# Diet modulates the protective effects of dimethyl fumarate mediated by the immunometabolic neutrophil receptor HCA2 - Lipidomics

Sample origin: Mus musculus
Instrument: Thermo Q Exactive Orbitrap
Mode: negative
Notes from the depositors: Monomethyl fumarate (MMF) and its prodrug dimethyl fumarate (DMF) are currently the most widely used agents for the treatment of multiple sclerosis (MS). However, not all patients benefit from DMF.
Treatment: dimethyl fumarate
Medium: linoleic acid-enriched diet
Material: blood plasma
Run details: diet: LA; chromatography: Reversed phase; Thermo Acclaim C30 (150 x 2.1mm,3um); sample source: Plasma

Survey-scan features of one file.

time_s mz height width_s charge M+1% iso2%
75 544.879 1.7e5 12 - - -
75 1302.696 1.5e5 11 - - -
78 395.095 6.2e5 16 - - -
78 364.023 4.4e5 10 - - -
78 374.052 2.4e5 14 - - -
78 397.092 2.2e5 14 - - -
83 373.002 7.4e5 8 - - -
83 414.987 4.0e5 8 - - -
83 418.999 3.5e5 11 - - -
83 430.961 2.6e5 14 - - -
83 281.139 1.8e5 16 - - -
83 315.095 1.8e5 16 - - -
86 398.101 9.5e5 11 - - -
86 329.039 8.3e5 8 - - -
86 351.021 7.2e5 11 - - -
86 1485.825 6.2e5 13 - - -
86 514.283 5.7e5 13 1 28 -
86 366.985 3.7e5 11 - - -
86 450.118 3.1e5 13 - - -
86 269.075 2.7e5 8 - - -
86 316.041 2.5e5 11 - - -
86 496.273 2.3e5 14 - - -
86 298.978 2.1e5 11 - - -
86 352.996 2.1e5 11 - - -
86 343.212 1.1e5 11 - - -
86 311.019 9.1e4 19 - - -
89 283.155 5.0e5 16 - - -
89 449.275 4.7e5 10 - - -
89 273.072 4.4e5 13 - - -
89 347.003 4.0e5 30 - - -
89 621.121 2.6e5 13 - - -
89 627.138 1.7e5 22 - - -
89 348.998 1.7e5 26 - - -
89 725.025 1.4e5 32 - - -
89 283.024 1.2e5 13 - - -
89 292.079 8.8e4 11 - - -
91 439.246 7.7e5 10 1 21 35
91 279.127 6.1e5 13 - - -
91 693.084 1.0e5 20 - - -
91 327.218 5.8e4 24 - - -
